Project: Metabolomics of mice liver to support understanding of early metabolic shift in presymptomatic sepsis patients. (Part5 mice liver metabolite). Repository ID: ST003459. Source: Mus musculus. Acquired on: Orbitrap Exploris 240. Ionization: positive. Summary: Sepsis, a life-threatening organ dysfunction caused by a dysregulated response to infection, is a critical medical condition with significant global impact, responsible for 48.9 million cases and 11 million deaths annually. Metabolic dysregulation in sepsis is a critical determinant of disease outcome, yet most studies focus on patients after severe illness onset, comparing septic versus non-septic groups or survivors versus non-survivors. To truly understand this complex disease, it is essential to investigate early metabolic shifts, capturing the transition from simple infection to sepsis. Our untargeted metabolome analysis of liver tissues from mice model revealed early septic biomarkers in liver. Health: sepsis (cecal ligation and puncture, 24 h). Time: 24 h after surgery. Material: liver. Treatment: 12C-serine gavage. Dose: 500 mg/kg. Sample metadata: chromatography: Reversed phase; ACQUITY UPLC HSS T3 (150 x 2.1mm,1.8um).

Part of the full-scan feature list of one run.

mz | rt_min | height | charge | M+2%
111.055 | 1.55 | 9.4e4 | - | -
114.066 | 1.56 | 6.9e5 | - | -
80.049 | 1.56 | 3.3e5 | - | -
176.092 | 1.56 | 9.7e4 | - | -
210.061 | 1.57 | 8.5e5 | 1 | -
120.102 | 1.57 | 4.4e5 | - | -
74.096 | 1.57 | 2.8e5 | - | -
84.044 | 1.57 | 2.4e5 | - | -
292.103 | 1.57 | 1.7e5 | - | -
255.145 | 1.57 | 1.7e5 | - | -
260.197 | 1.57 | 7.9e4 | - | -
215.016 | 1.58 | 1.9e5 | - | -
169.097 | 1.58 | 9.9e4 | - | -
102.091 | 1.59 | 1.8e5 | - | -
322.970 | 1.59 | 1.1e5 | - | -
178.072 | 1.59 | 1.1e5 | - | -
205.975 | 1.59 | 1.0e5 | - | -
234.954 | 1.59 | 1.0e5 | - | -
334.878 | 1.59 | 7.6e4 | - | -
521.106 | 1.61 | 5.0e5 | - | -
132.102 | 1.61 | 4.2e5 | - | -
292.018 | 1.61 | 3.4e5 | 1 | 47
523.104 | 1.61 | 2.6e5 | - | -
252.078 | 1.61 | 2.3e5 | - | -
302.026 | 1.61 | 1.7e5 | - | -
284.015 | 1.61 | 1.3e5 | - | -
127.032 | 1.61 | 1.0e5 | - | -
260.124 | 1.61 | 9.5e4 | - | -
277.103 | 1.62 | 1.6e5 | - | -
171.076 | 1.62 | 1.5e5 | - | -
246.091 | 1.62 | 1.4e5 | - | -
259.093 | 1.62 | 1.1e5 | - | -
161.092 | 1.63 | 4.4e5 | - | -
144.066 | 1.63 | 4.1e5 | - | -
84.044 | 1.64 | 2.9e5 | - | -
116.107 | 1.64 | 1.1e5 | - | -
175.108 | 1.66 | 1.5e5 | - | -
217.118 | 1.66 | 1.4e5 | - | -
88.076 | 1.69 | 2.6e5 | - | -
248.113 | 1.72 | 2.6e5 | 1 | -
189.123 | 1.72 | 1.4e5 | - | -
95.060 | 1.72 | 1.1e5 | - | -
190.144 | 1.73 | 7.6e4 | - | -
127.073 | 1.74 | 2.2e5 | - | -
69.045 | 1.76 | 4.3e5 | - | -
302.067 | 1.76 | 9.9e4 | - | -
204.147 | 1.76 | 8.9e4 | - | -
80.049 | 1.77 | 1.0e6 | - | -
281.107 | 1.77 | 1.9e5 | - | -
462.825 | 1.77 | 1.3e5 | 1 | -
187.108 | 1.78 | 4.7e5 | 1 | -
232.129 | 1.78 | 1.3e5 | - | -
317.193 | 1.78 | 8.2e4 | - | -
278.117 | 1.80 | 1.9e5 | - | -
324.059 | 1.82 | 1.1e5 | - | -
253.129 | 1.82 | 8.9e4 | - | -
218.011 | 1.83 | 3.4e5 | - | -
101.060 | 1.83 | 3.1e5 | - | -
363.151 | 1.83 | 2.0e5 | - | -
255.098 | 1.83 | 1.4e5 | - | -
289.084 | 1.83 | 9.0e4 | - | -
176.164 | 1.84 | 1.2e5 | - | -
389.104 | 1.84 | 7.9e4 | - | -
278.153 | 1.85 | 3.3e5 | 1 | -
177.087 | 1.85 | 3.2e5 | - | -
418.157 | 1.86 | 5.5e5 | 1 | -
287.117 | 1.86 | 7.6e4 | - | -
104.071 | 1.87 | 1.9e5 | - | -
260.172 | 1.87 | 1.3e5 | - | -
267.127 | 1.87 | 8.5e4 | - | -
256.275 | 1.88 | 5.2e5 | 1 | -
140.143 | 1.88 | 2.8e5 | - | -
462.825 | 1.88 | 1.3e5 | - | -
245.113 | 1.88 | 1.0e5 | - | -
255.145 | 1.88 | 7.7e4 | - | -
167.091 | 1.89 | 2.9e5 | 1 | -
244.111 | 1.89 | 1.9e5 | - | -
383.105 | 1.89 | 1.1e5 | - | -
159.013 | 1.89 | 1.1e5 | - | -
395.411 | 1.89 | 1.0e5 | - | -
185.128 | 1.89 | 9.3e4 | 2 | -
205.118 | 1.91 | 5.0e5 | - | -
69.045 | 1.91 | 3.4e5 | - | -
132.958 | 1.91 | 2.8e5 | - | -
88.076 | 1.91 | 2.7e5 | 1 | -
246.156 | 1.91 | 2.6e5 | - | -
134.081 | 1.91 | 1.7e5 | - | -
369.250 | 1.91 | 8.2e4 | - | -
274.187 | 1.92 | 9.9e5 | 1 | -
84.044 | 1.93 | 9.3e5 | 1 | -
145.050 | 1.93 | 4.8e5 | 1 | -
176.103 | 1.93 | 3.1e5 | - | -
262.001 | 1.93 | 9.5e4 | - | -
216.098 | 1.93 | 7.5e4 | - | -
76.039 | 1.95 | 9.4e4 | - | -
173.092 | 1.95 | 7.9e4 | - | -
180.087 | 1.96 | 2.8e5 | - | -
85.028 | 1.96 | 1.4e5 | - | -
146.118 | 1.96 | 1.3e5 | - | -
163.060 | 1.96 | 1.2e5 | - | -
333.213 | 1.96 | 8.6e4 | - | -
233.042 | 1.96 | 7.6e4 | - | -
205.101 | 2.00 | 3.0e5 | - | -
212.103 | 2.01 | 1.9e5 | - | -
84.081 | 2.01 | 1.1e5 | - | -
259.092 | 2.01 | 8.6e4 | - | -
150.969 | 2.03 | 1.9e5 | - | -
104.963 | 2.03 | 7.4e4 | - | -
484.828 | 2.04 | 8.1e4 | 1 | -
186.112 | 2.05 | 1.0e5 | - | -
189.087 | 2.06 | 7.7e5 | 1 | -
172.060 | 2.06 | 4.2e5 | - | -
130.050 | 2.06 | 3.2e5 | - | -
171.076 | 2.06 | 9.1e4 | - | -
162.076 | 2.07 | 4.2e5 | 1 | -
144.066 | 2.07 | 2.9e5 | - | -
211.069 | 2.07 | 1.7e5 | - | -
232.165 | 2.09 | 3.2e5 | 1 | -
189.073 | 2.09 | 1.8e5 | 1 | -
190.964 | 2.10 | 3.6e5 | - | -
308.899 | 2.10 | 1.6e5 | 1 | 10
233.149 | 2.10 | 1.0e5 | - | -
162.969 | 2.10 | 9.6e4 | - | -
144.958 | 2.10 | 8.6e4 | - | -
233.113 | 2.11 | 2.5e5 | - | -
69.045 | 2.14 | 3.6e5 | - | -
101.060 | 2.15 | 5.1e5 | 1 | -
176.984 | 2.15 | 1.5e5 | - | -
246.145 | 2.16 | 4.5e5 | 1 | -
189.123 | 2.17 | 1.1e5 | - | -
219.134 | 2.20 | 3.9e5 | 1 | -
118.086 | 2.22 | 8.9e5 | - | -
141.959 | 2.24 | 1.7e5 | - | -
114.091 | 2.25 | 2.5e5 | - | -
457.169 | 2.25 | 1.8e5 | 1 | -
69.045 | 2.26 | 4.0e5 | - | -
158.118 | 2.29 | 2.6e5 | 1 | -
104.053 | 2.32 | 6.8e5 | 1 | 5
249.983 | 2.33 | 1.5e5 | - | -
102.055 | 2.33 | 1.2e5 | - | -
132.102 | 2.37 | 1.1e5 | - | -
89.964 | 2.40 | 6.9e5 | - | -
237.090 | 2.40 | 7.4e4 | - | -
274.187 | 2.41 | 1.3e5 | 1 | -
118.086 | 2.46 | 8.7e5 | - | -
73.969 | 2.46 | 2.9e5 | - | -
74.096 | 2.46 | 2.3e5 | - | -
145.049 | 2.46 | 1.4e5 | - | -
85.028 | 2.46 | 1.2e5 | - | -
141.066 | 2.46 | 8.3e4 | - | -
308.091 | 2.47 | 3.2e5 | 1 | -
161.092 | 2.48 | 2.4e5 | - | -
260.197 | 2.48 | 1.0e5 | - | -
113.035 | 2.50 | 2.5e5 | 1 | 6
312.884 | 2.50 | 9.4e4 | - | -
330.895 | 2.50 | 7.5e4 | - | -
276.101 | 2.52 | 1.6e5 | - | -
89.964 | 2.57 | 7.0e5 | - | -
200.103 | 2.60 | 1.3e5 | 1 | -
191.103 | 2.60 | 7.6e4 | - | -
218.114 | 2.61 | 1.5e5 | - | -
201.087 | 2.61 | 1.2e5 | - | -
229.975 | 2.62 | 1.5e5 | - | -
257.247 | 2.64 | 1.5e5 | - | -
69.045 | 2.65 | 3.8e5 | - | -
306.159 | 2.65 | 1.4e5 | 1 | -
86.096 | 2.67 | 1.3e5 | - | -
194.079 | 2.67 | 8.7e4 | - | -
260.197 | 2.72 | 3.3e5 | 1 | -
69.045 | 2.74 | 3.9e5 | - | -
118.086 | 2.78 | 8.7e5 | - | -
79.956 | 2.78 | 1.1e5 | - | -
269.161 | 2.78 | 1.1e5 | - | -
89.964 | 2.80 | 7.4e5 | - | -
124.039 | 2.80 | 1.4e5 | - | -
146.092 | 2.82 | 7.2e5 | 1 | -
115.039 | 2.84 | 2.8e5 | 1 | -
187.058 | 2.85 | 1.0e6 | 1 | -
133.050 | 2.85 | 8.9e5 | 1 | -
150.076 | 2.85 | 6.6e5 | 1 | -
85.028 | 2.85 | 2.0e5 | - | -
73.028 | 2.85 | 1.4e5 | - | -
182.102 | 2.85 | 1.3e5 | - | -
248.124 | 2.85 | 1.2e5 | - | -
97.028 | 2.85 | 7.5e4 | - | -
282.883 | 2.96 | 1.3e5 | - | -
247.129 | 3.04 | 3.0e5 | 1 | -
189.123 | 3.08 | 4.0e5 | 1 | -
462.825 | 3.10 | 1.2e5 | - | -
204.087 | 3.10 | 7.9e4 | - | -
69.045 | 3.13 | 4.0e5 | - | -
145.050 | 3.15 | 8.5e4 | - | -
212.113 | 3.17 | 5.7e5 | 1 | -
163.060 | 3.17 | 4.1e5 | 1 | -
217.068 | 3.17 | 3.1e5 | 1 | -
137.970 | 3.19 | 8.3e4 | - | -
69.045 | 3.24 | 3.9e5 | - | -
484.828 | 3.25 | 1.2e5 | - | -
306.159 | 3.25 | 7.8e4 | - | -
89.964 | 3.26 | 7.4e5 | - | -
118.086 | 3.29 | 8.6e5 | - | -
191.103 | 3.29 | 1.5e5 | - | -
217.999 | 3.33 | 1.1e5 | - | -
278.117 | 3.33 | 9.4e4 | - | -
112.051 | 3.34 | 2.8e5 | 1 | -
74.096 | 3.34 | 2.3e5 | - | -
244.093 | 3.34 | 1.6e5 | 1 | -
251.106 | 3.37 | 1.2e5 | 1 | -
286.122 | 3.39 | 1.7e5 | 1 | -
69.045 | 3.43 | 4.0e5 | - | -
135.969 | 3.51 | 4.4e5 | 1 | -
107.070 | 3.55 | 1.8e5 | - | -
175.108 | 3.55 | 1.1e5 | - | -
130.050 | 3.61 | 8.0e4 | - | -
190.071 | 3.61 | 7.5e4 | - | -
281.899 | 3.64 | 9.1e4 | - | -
264.873 | 3.65 | 3.1e5 | 1 | -
263.889 | 3.66 | 2.4e5 | - | -
90.948 | 3.66 | 7.9e4 | - | -
89.964 | 3.68 | 7.8e5 | - | -
136.062 | 3.68 | 4.6e5 | 1 | -
313.310 | 3.70 | 1.9e5 | - | -
246.145 | 3.76 | 2.5e5 | 1 | -
136.953 | 3.76 | 7.5e4 | - | -
132.102 | 3.78 | 2.7e5 | - | -
232.027 | 3.83 | 1.2e5 | - | -
69.070 | 3.83 | 9.5e4 | - | -
116.107 | 3.84 | 2.7e5 | 1 | -
218.139 | 3.89 | 2.8e5 | 1 | -
74.096 | 3.93 | 2.1e5 | - | -
119.959 | 3.94 | 1.2e5 | - | -
176.972 | 3.95 | 2.2e5 | - | -
118.086 | 3.98 | 9.8e5 | - | -
134.961 | 3.98 | 8.7e4 | - | -
119.959 | 4.00 | 1.3e5 | - | -
242.089 | 4.02 | 4.0e5 | 1 | 9
189.123 | 4.02 | 1.5e5 | 1 | -
95.153 | 4.03 | 7.1e5 | 1 | -
140.152 | 4.06 | 1.5e5 | - | -
94.147 | 4.06 | 8.3e4 | - | -
260.172 | 4.07 | 2.1e5 | 1 | -
150.055 | 4.10 | 4.1e5 | 1 | -
168.066 | 4.11 | 3.8e5 | 1 | -
74.096 | 4.12 | 2.2e5 | - | -
462.825 | 4.12 | 8.5e4 | 1 | 18
86.096 | 4.13 | 8.8e5 | - | -
89.964 | 4.13 | 7.6e5 | - | -
69.045 | 4.13 | 5.1e5 | - | -
484.828 | 4.13 | 9.4e4 | 1 | -
162.956 | 4.15 | 2.6e5 | - | -
163.940 | 4.15 | 9.7e4 | - | -
252.144 | 4.15 | 9.6e4 | - | -
252.897 | 4.15 | 7.8e4 | - | -
133.105 | 4.18 | 5.6e5 | 1 | -
232.027 | 4.18 | 4.6e5 | 1 | 12
447.203 | 4.18 | 1.2e5 | - | -
277.024 | 4.18 | 8.3e4 | - | -
221.095 | 4.22 | 7.6e4 | - | -
367.143 | 4.23 | 2.8e5 | 1 | -
265.112 | 4.23 | 1.1e5 | - | -
69.045 | 4.24 | 4.5e5 | - | -
74.096 | 4.24 | 4.0e5 | - | -
118.966 | 4.24 | 1.8e5 | - | -
215.994 | 4.24 | 1.6e5 | - | -
219.134 | 4.25 | 2.9e5 | 1 | -
119.959 | 4.25 | 1.7e5 | - | -
254.139 | 4.25 | 1.3e5 | - | -
268.141 | 4.25 | 8.2e4 | - | -
295.066 | 4.27 | 7.8e5 | 1 | -
138.043 | 4.27 | 5.5e5 | 1 | -
90.055 | 4.27 | 2.7e5 | - | -
236.971 | 4.27 | 1.6e5 | - | -
132.065 | 4.27 | 1.6e5 | - | -
202.107 | 4.27 | 9.3e4 | - | -
382.901 | 4.27 | 8.2e4 | - | -
335.006 | 4.29 | 6.6e5 | 1 | 40
175.002 | 4.29 | 3.3e5 | 1 | 8
288.203 | 4.30 | 5.9e5 | 1 | -
232.129 | 4.30 | 1.8e5 | - | -
215.994 | 4.32 | 1.7e5 | - | -
217.992 | 4.32 | 1.0e5 | - | -
181.026 | 4.33 | 1.4e5 | - | -
75.044 | 4.36 | 8.2e4 | - | -
118.086 | 4.37 | 9.8e5 | - | -
167.091 | 4.37 | 6.3e5 | 1 | -
189.073 | 4.37 | 5.2e5 | 1 | -
152.107 | 4.37 | 4.7e5 | 1 | -
146.118 | 4.37 | 4.1e5 | 1 | -
139.050 | 4.37 | 1.4e5 | - | -
226.082 | 4.38 | 5.9e5 | - | -
262.129 | 4.38 | 3.1e5 | - | -
202.071 | 4.38 | 9.6e4 | - | -
219.134 | 4.39 | 6.8e5 | 1 | -
112.051 | 4.39 | 3.8e5 | - | -
403.230 | 4.39 | 1.5e5 | - | -
246.145 | 4.39 | 9.9e4 | - | -
264.101 | 4.39 | 7.5e4 | - | -
165.055 | 4.40 | 8.2e5 | 1 | -
136.076 | 4.40 | 3.7e5 | - | -
123.044 | 4.40 | 1.1e5 | - | -
147.044 | 4.40 | 8.6e4 | - | -
282.006 | 4.40 | 8.1e4 | - | -
395.233 | 4.42 | 1.2e5 | - | -
338.182 | 4.43 | 5.4e5 | 1 | -
187.108 | 4.43 | 7.5e4 | - | -
132.958 | 4.44 | 6.1e5 | - | -
207.080 | 4.44 | 1.4e5 | - | -
148.977 | 4.45 | 2.0e5 | - | -
104.053 | 4.45 | 1.1e5 | - | -
484.828 | 4.45 | 8.7e4 | - | -
239.248 | 4.45 | 7.6e4 | - | -
221.095 | 4.46 | 4.9e5 | 1 | -
269.161 | 4.46 | 2.5e5 | - | -
345.225 | 4.46 | 1.4e5 | - | -
202.119 | 4.46 | 1.2e5 | - | -
508.796 | 4.46 | 8.1e4 | 2 | -
118.086 | 4.48 | 9.3e5 | - | -
204.087 | 4.48 | 4.4e5 | - | -
310.176 | 4.48 | 2.9e5 | 1 | -
236.113 | 4.48 | 2.8e5 | - | -
186.076 | 4.48 | 1.7e5 | - | -
74.060 | 4.49 | 2.7e5 | - | -
667.078 | 4.50 | 1.0e6 | 1 | 20
308.081 | 4.50 | 8.1e5 | - | -
279.101 | 4.50 | 5.5e5 | - | -
260.197 | 4.50 | 3.5e5 | - | -
484.117 | 4.50 | 2.2e5 | - | -
233.642 | 4.50 | 2.1e5 | - | -
635.142 | 4.50 | 1.6e5 | - | -
318.177 | 4.50 | 1.4e5 | - | -
227.103 | 4.50 | 1.1e5 | - | -
217.118 | 4.50 | 8.6e4 | - | -
114.066 | 4.50 | 7.6e4 | - | -
130.050 | 4.51 | 2.6e5 | - | -
292.685 | 4.51 | 1.9e5 | - | -
666.071 | 4.51 | 1.7e5 | - | -
720.998 | 4.51 | 1.3e5 | - | -
361.003 | 4.51 | 1.2e5 | 2 | -
102.091 | 4.51 | 1.1e5 | - | -
371.113 | 4.52 | 9.4e5 | 1 | -
377.197 | 4.52 | 4.5e5 | - | -
203.178 | 4.52 | 7.5e4 | - | -
247.129 | 4.55 | 4.4e5 | - | -
523.299 | 4.55 | 3.1e5 | - | -
381.159 | 4.55 | 1.4e5 | - | -
322.107 | 4.55 | 1.1e5 | - | -
175.023 | 4.56 | 6.8e5 | - | -
252.965 | 4.56 | 2.7e5 | - | -
187.108 | 4.56 | 2.2e5 | - | -
154.025 | 4.56 | 2.2e5 | - | -
317.218 | 4.56 | 2.1e5 | - | -
110.035 | 4.56 | 1.3e5 | - | -
208.653 | 4.56 | 1.3e5 | - | -
276.101 | 4.56 | 1.2e5 | - | -
370.901 | 4.56 | 9.6e4 | - | -
352.890 | 4.56 | 8.7e4 | - | -
416.298 | 4.56 | 7.9e4 | - | -
397.220 | 4.57 | 4.1e5 | 1 | -
84.044 | 4.57 | 1.9e5 | - | -
114.066 | 4.57 | 8.5e4 | - | -
260.160 | 4.58 | 7.5e5 | - | -
229.118 | 4.58 | 1.1e5 | - | -
175.108 | 4.59 | 5.7e5 | - | -
344.147 | 4.59 | 5.2e5 | - | -
104.071 | 4.59 | 3.4e5 | - | -
310.140 | 4.59 | 2.6e5 | - | -
262.140 | 4.59 | 1.7e5 | - | -
233.150 | 4.60 | 8.1e5 | - | -
114.038 | 4.60 | 5.3e5 | - | -
306.155 | 4.60 | 4.7e5 | - | -
283.033 | 4.60 | 3.9e5 | - | -
345.002 | 4.60 | 2.9e5 | 1 | -
133.050 | 4.60 | 2.5e5 | - | -
73.969 | 4.60 | 2.1e5 | - | -
444.926 | 4.60 | 1.9e5 | - | -
283.129 | 4.60 | 1.9e5 | - | -
115.039 | 4.60 | 1.5e5 | - | -
154.123 | 4.60 | 1.3e5 | - | -
221.095 | 4.61 | 4.0e5 | - | -
217.118 | 4.61 | 7.7e4 | - | -
118.086 | 4.63 | 9.7e5 | - | -
350.181 | 4.63 | 8.9e5 | 1 | -
74.096 | 4.63 | 3.1e5 | - | -
90.055 | 4.63 | 1.8e5 | - | -
219.097 | 4.63 | 7.7e4 | - | -
215.103 | 4.64 | 1.1e5 | - | -
136.062 | 4.64 | 9.8e4 | - | -
278.117 | 4.65 | 2.1e5 | - | -
232.129 | 4.65 | 1.6e5 | - | -
214.119 | 4.65 | 1.1e5 | - | -
338.182 | 4.66 | 6.7e5 | 1 | -
247.129 | 4.66 | 4.3e5 | - | -
196.181 | 4.66 | 2.5e5 | - | -
86.060 | 4.66 | 2.1e5 | - | -
338.075 | 4.67 | 9.1e5 | - | -
112.051 | 4.67 | 2.9e5 | - | -
210.112 | 4.67 | 1.7e5 | 1 | -
383.138 | 4.67 | 1.5e5 | - | -
204.134 | 4.69 | 9.0e5 | - | -
327.682 | 4.69 | 6.6e5 | - | -
